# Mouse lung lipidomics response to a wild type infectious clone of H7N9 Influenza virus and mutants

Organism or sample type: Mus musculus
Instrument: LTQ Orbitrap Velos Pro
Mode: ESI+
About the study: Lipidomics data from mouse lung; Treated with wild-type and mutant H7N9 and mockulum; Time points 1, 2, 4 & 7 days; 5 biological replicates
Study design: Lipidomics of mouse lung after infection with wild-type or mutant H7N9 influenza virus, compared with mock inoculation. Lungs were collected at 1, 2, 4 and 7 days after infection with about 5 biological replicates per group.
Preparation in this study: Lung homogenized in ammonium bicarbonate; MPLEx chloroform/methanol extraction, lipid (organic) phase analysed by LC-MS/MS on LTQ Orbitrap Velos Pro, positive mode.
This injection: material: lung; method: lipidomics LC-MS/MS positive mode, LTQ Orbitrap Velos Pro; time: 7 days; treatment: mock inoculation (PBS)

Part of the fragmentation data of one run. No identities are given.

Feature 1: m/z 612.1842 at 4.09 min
'357.0695': 1000
'355.1039': 488
'356.0578': 349
'579.2485': 69
'595.3248': 58
'594.6805': 56
'281.1145': 53
'267.0227': 47
'373.2044': 45
'371.1701': 45
'556.4171': 33
'221.0856': 32
'549.4376': 31
'426.3174': 23
'601.3451': 20

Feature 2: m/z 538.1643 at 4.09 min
'301.0594': 1000
'149.0451': 911
'299.0619': 783
'417.0355': 758
'283.0486': 710
'281.0516': 635
'300.0627': 417
'282.0512': 289
'346.9746': 289
'151.0421': 245
'361.0263': 222
'167.0557': 195
'223.0668': 150
'343.0155': 148
'221.0840': 142
'150.0435': 123
'416.0352': 113
'359.0287': 85
'415.0337': 82
'360.0317': 79
'345.9776': 78
'344.9760': 76
'239.0958': 68
'328.9666': 53
'341.0182': 49
'241.0897': 42
'329.3097': 37
'471.4048': 36

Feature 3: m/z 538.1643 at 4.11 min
'521.1553': 1000
'505.1207': 384
'283.0451': 126
'281.0510': 62
'282.0244': 40

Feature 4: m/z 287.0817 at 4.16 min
'177.0511': 1000
'269.0817': 226
'184.1430': 215
'270.0900': 164
'255.2756': 104
'257.2197': 71
'227.1382': 59
'242.2076': 51
'178.1310': 47
'169.1003': 46
'241.1754': 39
'226.1669': 38
'245.0655': 38
'204.9482': 31
'182.0913': 29
'229.2010': 29
'224.0740': 27
'238.1948': 26
'259.1974': 24
'225.0564': 24
'231.2502': 22

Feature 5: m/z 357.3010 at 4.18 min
'245.0886': 1000
'114.9836': 345
'339.2426': 216
'315.8149': 211
'133.0431': 184
'257.1375': 128
'227.1626': 123
'312.2768': 120
'340.7060': 99
'217.1236': 73
'269.0603': 68
'321.3777': 66
'294.2630': 65
'87.0946': 60
'313.2968': 52
'267.0318': 49
'325.3224': 46
'254.3136': 41
'270.0797': 38
'327.1096': 36
'311.2349': 33
'279.2050': 32
'169.0825': 32
'243.7665': 31
'319.0776': 29
'273.2602': 28
'316.7960': 25
'252.2146': 24

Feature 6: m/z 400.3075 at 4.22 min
'337.2253': 1000
'256.2410': 473
'355.2000': 312
'383.3111': 304
'255.1814': 215
'382.1993': 211
'319.2685': 150
'301.3146': 80
'129.0558': 52
'368.3427': 48
'365.3960': 43
'274.2385': 41
'323.2083': 39
'111.1057': 37
'299.1028': 36
'341.2855': 36
'293.2119': 32
'283.1823': 28
'315.3118': 26
'130.0651': 25
'321.2163': 25
'300.2494': 21

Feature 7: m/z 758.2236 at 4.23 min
'149.0450': 1000
'299.0615': 877
'359.0284': 629
'281.0511': 615
'225.0430': 397
'221.0846': 354
'341.0178': 349
'344.9768': 308
'285.0092': 232
'415.0373': 191
'167.0553': 178
'239.0933': 160
'184.0724': 149
'355.0687': 145
'326.9723': 95
'750.7751': 67
'425.2705': 63
'694.2935': 63
'578.3268': 62
'335.6533': 61
'190.8082': 56
'532.7101': 54
'209.0022': 53
'101.9815': 48

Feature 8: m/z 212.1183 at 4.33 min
'194.1548': 1000
'195.1178': 403
'180.1580': 203
'148.0837': 166
'94.0646': 124
'170.0103': 114
'184.1991': 91
'143.0918': 77
'152.0376': 72
'123.0770': 69
'185.0878': 52
'155.9168': 52
'166.1572': 40
'151.0405': 35
'72.0969': 35
'168.0995': 30
'103.0403': 28
'139.0499': 22

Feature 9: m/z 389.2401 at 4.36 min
'288.1352': 1000
'199.1487': 184
'371.3015': 177
'357.2253': 122
'344.1719': 118
'314.2943': 115
'243.0353': 77
'211.0911': 58
'245.1530': 52
'289.1042': 49
'372.2052': 41
'185.1253': 35
'300.2941': 34
'358.2794': 32
'279.1630': 30
'329.8616': 28
'326.1406': 27
'325.1117': 24
'127.9756': 23
'343.0927': 22

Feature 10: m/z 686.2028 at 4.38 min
'431.0634': 1000
'430.0652': 375
'429.0149': 294
'355.1036': 168
'341.0285': 142
'357.0267': 102
'356.0863': 93
'343.0714': 87
'371.1190': 86
'623.5096': 80
'221.1225': 59
'341.9768': 44
'668.3920': 39
'447.1879': 36
'653.2162': 36
'222.9961': 35
'669.3390': 32
'605.0882': 27
'556.3621': 26
'571.5021': 26
'446.0545': 24
'505.2087': 23
'577.2231': 20
'565.1866': 20

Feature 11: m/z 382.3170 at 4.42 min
'103.0701': 1000
'337.1673': 783
'364.2962': 627
'365.4011': 342
'175.0864': 311
'346.3387': 175
'347.3712': 116
'309.0730': 87
'319.2470': 82
'310.3285': 77
'350.4222': 65
'285.2014': 56
'245.0991': 55
'299.1723': 54
'322.2423': 53
'301.2300': 41
'162.1119': 35
'211.2425': 33
'110.0019': 33
'113.0934': 32
'281.0651': 31
'214.2372': 28
'99.0684': 27
'189.0831': 24
'119.0346': 23
'203.1855': 21
'257.2152': 21
'261.1625': 20

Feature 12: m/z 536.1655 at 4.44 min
'299.0621': 1000
'281.0515': 723
'149.0450': 516
'415.0370': 429
'344.9767': 206
'359.0285': 153
'167.0555': 126
'221.0845': 109
'341.0181': 99
'223.0636': 97
'239.0949': 48
'326.9660': 46
'225.0430': 40
'147.0657': 34
'355.0714': 28
'503.1051': 22

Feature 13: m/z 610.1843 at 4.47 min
'355.0701': 1000
'285.0099': 293
'221.0844': 293
'299.0619': 215
'149.0450': 170
'239.0948': 140
'281.0514': 131
'400.9850': 112
'415.0369': 92
'418.9944': 61
'344.9759': 51
'266.9993': 44
'167.0556': 35
'225.0422': 30

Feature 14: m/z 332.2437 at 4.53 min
'315.1640': 1000
'288.1798': 278
'255.1000': 263
'274.2346': 251
'273.2078': 214
'316.1809': 176
'256.2018': 134
'299.2693': 124
'270.2089': 115
'153.0840': 92
'224.9934': 72
'177.0770': 71
'235.2570': 69
'275.0298': 68
'237.1672': 63
'297.2698': 61
'281.9452': 56
'85.1210': 53
'250.9981': 53
'259.0757': 50
'290.1150': 49
'186.2014': 48
'195.1884': 46
'191.1334': 39
'203.2368': 39
'109.1246': 39
'166.8691': 36
'298.2083': 35

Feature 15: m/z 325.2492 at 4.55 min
'290.1706': 1000
'308.1547': 690
'307.1600': 437
'273.1534': 156
'272.1856': 149
'255.1378': 106
'291.1372': 89
'267.0814': 78
'289.3486': 56
'262.1421': 55
'263.2350': 42
'171.1481': 41
'264.1072': 39
'280.2409': 36
'279.2139': 34
'247.0779': 34
'251.2368': 32
'265.1455': 31
'281.1509': 28
'261.1821': 26
'293.0545': 26
'283.0589': 24
'179.1941': 23
'237.1858': 21

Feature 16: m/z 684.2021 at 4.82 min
'359.0287': 1000
'341.0185': 630
'355.0702': 545
'429.0893': 347
'225.0429': 327
'221.0844': 322
'149.0449': 296
'299.0621': 181
'239.0950': 173
'285.0094': 158
'281.0521': 129
'400.9857': 94
'418.9933': 63
'167.0550': 62
'475.0031': 45
'223.0631': 41
'415.0379': 36
'529.0464': 24
'238.0811': 22
'227.9314': 22
'544.7625': 21
'200.9938': 21
'285.8355': 21

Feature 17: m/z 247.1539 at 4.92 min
'229.1612': 1000
'230.2466': 927
'113.1289': 293
'204.1417': 270
'127.1045': 218
'173.1102': 184
'72.1038': 176
'202.0109': 152
'215.2485': 134
'201.2095': 131
'149.1427': 77
'119.0871': 76
'191.1427': 72
'187.1041': 61
'124.1005': 59
'146.0386': 58
'205.9706': 55
'131.0670': 43

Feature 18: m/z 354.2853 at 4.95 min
'103.0272': 1000
'175.0509': 793
'337.2170': 524
'309.1447': 252
'336.3071': 121
'267.1064': 70
'319.3514': 51
'175.9050': 48
'291.2440': 34

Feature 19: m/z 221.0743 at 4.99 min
'203.0946': 1000
'160.9886': 459
'180.0342': 273
'179.0790': 254
'176.0473': 207
'135.0029': 167
'163.1318': 163
'85.1046': 85
'93.0964': 84
'134.0226': 77
'111.1025': 72
'202.0761': 62
'125.1077': 59
'113.1504': 44
'163.9655': 43
'116.1586': 38
'123.0047': 34
'143.1682': 34
'137.0892': 31
'121.0588': 24

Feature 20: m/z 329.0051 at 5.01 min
'98.9843': 1000
'174.9920': 109
'301.1552': 44
'176.9884': 38
'286.1303': 24
'284.1259': 20

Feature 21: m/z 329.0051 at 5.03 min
'252.9258': 1000
'250.9677': 500
'311.1556': 197
'174.8219': 97
'301.1769': 88
'284.1146': 58
'283.1914': 50
'255.9872': 25
'253.7301': 25
'269.1703': 24
'99.0866': 22
'187.0885': 21

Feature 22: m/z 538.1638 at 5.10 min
'301.0588': 1000
'149.0449': 918
'299.0619': 903
'417.0352': 746
'283.0486': 719
'281.0512': 679
'346.9740': 328
'300.0619': 316
'282.0510': 275
'361.0266': 209
'167.0556': 203
'151.0414': 190
'221.0847': 146
'343.0164': 145
'416.0347': 112
'223.0648': 103
'344.9772': 98
'415.0337': 91
'328.9637': 85
'345.9760': 85
'150.0444': 82
'225.0580': 81
'359.0283': 73
'360.0281': 68
'341.0203': 49
'169.0521': 46
'505.1142': 45
'192.8782': 43

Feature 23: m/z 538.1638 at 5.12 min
'521.1101': 1000
'505.1839': 324
'283.0089': 107
'281.0908': 88
'282.0631': 39
'475.2336': 24
'519.6345': 23

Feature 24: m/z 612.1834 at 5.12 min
'357.0678': 1000
'355.0702': 595
'356.0710': 370
'221.0845': 303
'285.0094': 266
'149.0449': 223
'287.0071': 222
'299.0612': 197
'301.0595': 134
'239.0950': 133
'223.0807': 122
'281.0520': 121
'402.9829': 111
'417.0349': 94
'283.0493': 84
'286.0100': 84
'222.0854': 71
'300.0639': 67
'151.0421': 65
'420.9917': 64
'346.9761': 50
'167.0551': 46
'241.0949': 40
'150.0425': 39
'250.9538': 33
'193.1429': 31
'512.4173': 31
'476.0743': 31

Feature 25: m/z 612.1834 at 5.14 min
'357.0663': 1000
'355.0302': 500
'356.0464': 343
'595.1848': 103
'579.2159': 92
'280.9863': 64
'594.1060': 42
'283.0492': 41
'549.3905': 39
'221.1095': 36
'373.1368': 32
'222.1119': 30
'372.2165': 29
'417.1162': 25
'282.0887': 24
'371.1263': 22

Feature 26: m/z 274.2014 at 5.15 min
'201.0465': 1000
'196.1125': 757
'219.0571': 533
'116.9681': 434
'256.1800': 324
'256.2631': 246
'231.9064': 214
'233.1134': 213
'139.8776': 190
'241.9299': 188
'203.0352': 179
'189.8986': 174
'110.0153': 165
'143.8424': 159

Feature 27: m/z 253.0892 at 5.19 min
'235.1413': 1000
'217.0813': 223
'194.9604': 209
'211.1129': 108
'197.2092': 107
'207.1272': 94
'236.0581': 91
'165.1849': 52
'193.0272': 46
'97.0578': 33
'139.0459': 32
'123.0345': 32
'225.1868': 32
'113.0801': 28
'175.1292': 28
'129.1432': 27
'233.0921': 25
'141.0914': 25
'109.0960': 22
'221.1282': 20

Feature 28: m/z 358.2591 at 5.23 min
'313.1668': 1000
'299.2118': 506
'155.1416': 466
'295.2593': 412
'137.0384': 220
'340.2595': 184
'84.9829': 182
'145.0580': 129
'341.1924': 129
'281.1321': 122
'179.1252': 117
'161.1367': 106
'95.0435': 98
'246.2208': 80
'197.1859': 77
'81.0764': 56
'115.1282': 55
'277.2265': 45
'227.1801': 41
'298.1446': 34
'270.0539': 33
'133.0160': 33
'195.0851': 26
'131.0189': 24
'218.1206': 24
'253.0998': 24
'255.1999': 23
'323.4022': 23

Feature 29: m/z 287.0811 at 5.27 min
'177.0316': 1000
'269.1266': 443
'270.2641': 207
'227.1725': 77
'177.9463': 69
'242.0522': 63
'241.2574': 44
'139.0731': 41
'225.0263': 32
'174.9491': 29
'187.0128': 26
'231.2575': 25
'137.0930': 21
'255.2219': 20

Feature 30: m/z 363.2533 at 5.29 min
'247.0118': 1000
'99.1107': 311
'345.1905': 238
'148.9855': 209
'265.2336': 188
'346.3307': 71
'300.2400': 63
'327.3386': 60
'233.1711': 43
'287.1379': 40
'321.9571': 36
'162.9782': 34
'318.2623': 30
'303.2322': 28
'335.2110': 25
'145.1491': 20

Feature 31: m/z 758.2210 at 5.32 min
'299.0623': 1000
'149.0450': 829
'359.0291': 827
'281.0518': 817
'415.0375': 517
'341.0176': 514
'355.0707': 463
'221.0841': 443
'225.0433': 295
'184.0736': 285
'239.0952': 218
'344.9776': 216
'429.0907': 213
'167.0554': 115
'285.0090': 106
'521.2359': 53
'122.8796': 48
'450.8727': 48

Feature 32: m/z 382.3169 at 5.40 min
'103.0414': 1000
'175.1009': 589
'337.2968': 578
'364.2964': 449
'161.1212': 219
'365.3483': 214
'308.9771': 204
'319.2292': 142
'301.2115': 74
'250.1343': 64
'131.0213': 57
'294.2505': 54
'303.2601': 49
'284.2216': 45
'347.2317': 44
'281.2936': 43
'137.0924': 38
'146.9577': 35
'85.1096': 33
'209.1033': 33
'267.2655': 32
'339.3741': 30
'314.0798': 30
'221.1662': 29
'350.2372': 29
'155.1668': 26
'135.0822': 26
'210.1802': 26

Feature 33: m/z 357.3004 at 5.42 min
'245.2057': 1000
'115.0944': 464
'227.2231': 288
'132.9772': 280
'155.1931': 265
'315.8295': 232
'299.1882': 224
'339.1765': 155
'281.2277': 139
'340.2223': 115
'312.1426': 115
'113.1508': 93
'179.1851': 85
'137.1668': 83
'217.0745': 82
'311.3409': 77
'244.2321': 74
'257.0312': 67
'283.2898': 50
'348.8740': 46
'316.7013': 42
'321.3463': 41
'87.0875': 39
'281.9548': 33
'267.1748': 31
'297.2340': 30
'161.1900': 28
'301.1575': 28

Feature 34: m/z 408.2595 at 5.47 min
'363.3076': 1000
'390.3673': 598
'345.2758': 343
'391.3086': 244
'307.2217': 161
'115.1305': 140
'327.2857': 134
'113.0735': 122
'123.1040': 120
'352.1028': 97
'400.3952': 87
'334.3154': 82
'348.2369': 75
'364.9527': 69
'362.3906': 68
'321.2990': 65
'99.0922': 63
'157.1238': 63
'350.2242': 63
'154.9993': 62
'159.1562': 60
'380.3883': 55
'278.2484': 54
'216.2227': 53
'137.0500': 52
'281.1673': 47
'285.0869': 47
'141.1283': 46

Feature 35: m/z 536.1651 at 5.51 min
'299.0618': 1000
'281.0512': 688
'149.0449': 523
'415.0367': 441
'344.9764': 215
'359.0287': 153
'221.0841': 114
'167.0554': 113
'223.0633': 103
'341.0175': 98
'239.0945': 62
'326.9653': 61
'225.0432': 35
'147.0656': 34
'503.1061': 24
'355.0691': 23

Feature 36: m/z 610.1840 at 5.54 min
'355.0698': 1000
'285.0097': 301
'221.0842': 265
'299.0619': 201
'149.0449': 151
'281.0512': 140
'239.0947': 128
'400.9847': 101
'415.0362': 90
'418.9960': 64
'344.9771': 45
'266.9987': 45
'167.0555': 36
'225.0434': 23

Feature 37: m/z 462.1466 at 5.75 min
'445.1023': 1000
'399.1993': 143
'417.2437': 125
'444.2730': 69
'381.2614': 38
'443.3273': 25
'383.2838': 22
'445.9404': 21

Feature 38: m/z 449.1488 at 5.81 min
'393.0868': 1000
'337.0239': 662
'449.1479': 258
'260.9922': 208
'255.0021': 24

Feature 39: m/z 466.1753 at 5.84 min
'393.0866': 1000
'337.0241': 379
'113.0599': 101
'99.0451': 94
'179.0466': 80
'97.9838': 74
'410.1221': 72
'434.3036': 68
'449.1436': 65
'143.8274': 59
'313.6919': 58
'132.0514': 58
'161.9594': 56
'275.8702': 54
'99.9391': 52
'91.9166': 52
'184.1262': 51

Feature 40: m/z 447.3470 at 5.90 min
'289.1343': 1000
'431.2209': 983
'141.0812': 630
'307.1960': 412
'99.0980': 188
'429.2468': 185
'430.3667': 166
'149.0356': 82
'402.2885': 76
'383.4115': 71
'384.2579': 69
'411.3115': 63
'415.3123': 54
'387.2987': 52
'342.1094': 44
'432.2135': 40
'290.0504': 35
'275.3163': 33
'401.4180': 31
'343.0407': 31
'403.1448': 29
'349.3201': 29
'310.2812': 25
'389.0574': 24
'419.3622': 24
'339.0502': 24
'323.1136': 23

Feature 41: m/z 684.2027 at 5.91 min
'359.0288': 1000
'341.0179': 567
'149.0449': 506
'225.0430': 415
'221.0842': 370
'285.0100': 326
'355.0703': 268
'299.0624': 212
'239.0947': 198
'400.9855': 123
'281.0520': 122
'324.9861': 106
'167.0558': 88
'418.9980': 87
'266.9990': 53
'223.0638': 53
'342.9964': 38
'429.0864': 37
'147.0648': 32
'207.0314': 32
'204.9796': 31
'621.5198': 31
'226.0293': 29
'94.1200': 27
'262.1676': 26
'288.6881': 26
'440.9157': 25
'609.1671': 25

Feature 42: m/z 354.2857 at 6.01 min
'103.0050': 1000
'175.0088': 750
'337.1903': 429
'336.1988': 143
'309.2372': 99
'266.9393': 36
'291.2401': 22

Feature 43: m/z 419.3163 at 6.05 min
'275.1058': 1000
'293.2920': 434
'374.3152': 278
'401.2411': 262
'148.9840': 214
'356.3077': 192
'402.2943': 168
'275.7532': 112
'383.0790': 89
'384.0951': 69
'361.1758': 45
'377.9826': 45
'387.2740': 44
'332.2209': 40
'285.1200': 36
'183.1124': 32
'355.2477': 29
'124.0802': 29
'338.3199': 28
'373.3515': 27
'339.3165': 26
'331.2054': 25
'157.0726': 25
'403.1613': 24
'301.1050': 23
'270.2487': 22
'215.1263': 21
'272.9467': 21

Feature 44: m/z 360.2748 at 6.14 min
'301.1553': 1000
'283.1212': 483
'315.1025': 453
'144.9863': 407
'85.0250': 377
'297.1569': 214
'181.1749': 166
'343.1986': 134
'199.1475': 125
'163.0530': 115
'342.1460': 91
'279.1825': 48
'157.1900': 41
'204.1492': 40
'318.1930': 36
'284.1494': 34
'103.1098': 33
'300.1300': 33
'302.2558': 30
'259.1257': 28
'325.2556': 25
'144.1212': 23
'161.1010': 22

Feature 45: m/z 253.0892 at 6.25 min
'235.1590': 1000
'211.0784': 328
'195.0725': 194
'207.1788': 176
'217.2106': 117
'193.1706': 99
'175.2245': 67
'225.2098': 58
'151.1320': 54
'177.0620': 53
'236.0465': 44
'197.1212': 39
'155.1401': 34
'221.0547': 34
'111.1358': 33
'141.1780': 29
'153.1438': 29
'147.0942': 24
'123.0806': 22
'135.0424': 21

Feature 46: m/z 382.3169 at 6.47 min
'103.0765': 1000
'337.2425': 425
'175.0900': 390
'364.2779': 169
'365.2803': 165
'324.7640': 45
'322.2355': 37
'323.1880': 37
'319.1711': 34
'346.7071': 32
'347.3600': 32
'350.3749': 30
'308.2891': 30
'222.1275': 29
'273.2189': 27
'125.1271': 26
'160.1133': 25

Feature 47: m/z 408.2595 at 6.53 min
'363.2051': 1000
'390.3008': 996
'345.1884': 587
'278.0741': 320
'391.3762': 271
'327.2049': 220
'211.1685': 158
'373.2426': 151
'366.3626': 143
'329.0743': 131
'123.0862': 129
'202.0630': 122
'99.0600': 113
'101.0944': 113
'156.9646': 103
'312.1844': 100
'334.1941': 97
'295.2462': 96
'111.1388': 94
'215.1563': 80
'161.1215': 73
'220.0850': 69
'349.2556': 64
'264.2851': 62
'187.1631': 61
'113.1100': 59
'362.1505': 58
'125.1578': 55

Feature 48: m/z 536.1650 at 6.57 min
'299.0619': 1000
'281.0513': 750
'149.0449': 585
'415.0369': 488
'344.9765': 228
'359.0288': 161
'167.0554': 133
'221.0844': 115
'223.0636': 102
'341.0182': 95
'326.9656': 58
'239.0951': 52
'225.0430': 37
'147.0656': 34
'355.0702': 30
'503.1070': 25

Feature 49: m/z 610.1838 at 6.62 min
'355.0703': 1000
'285.0101': 375
'221.0845': 310
'299.0622': 225
'149.0450': 179
'281.0515': 161
'239.0953': 146
'400.9854': 142
'415.0368': 98
'418.9957': 79
'344.9769': 67
'167.0557': 45
'266.9988': 41
'225.0426': 28

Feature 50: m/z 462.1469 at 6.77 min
'445.1619': 1000
'417.1669': 134
'444.4073': 119
'399.3003': 108
'381.1375': 28
'446.1858': 25
'169.1486': 22

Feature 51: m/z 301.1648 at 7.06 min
'240.2323': 1000
'283.0775': 66
'296.8111': 52
'283.2059': 40
'278.7979': 36
'147.1790': 31
'207.0024': 28
'147.8697': 28
'179.0177': 27
'204.0508': 26
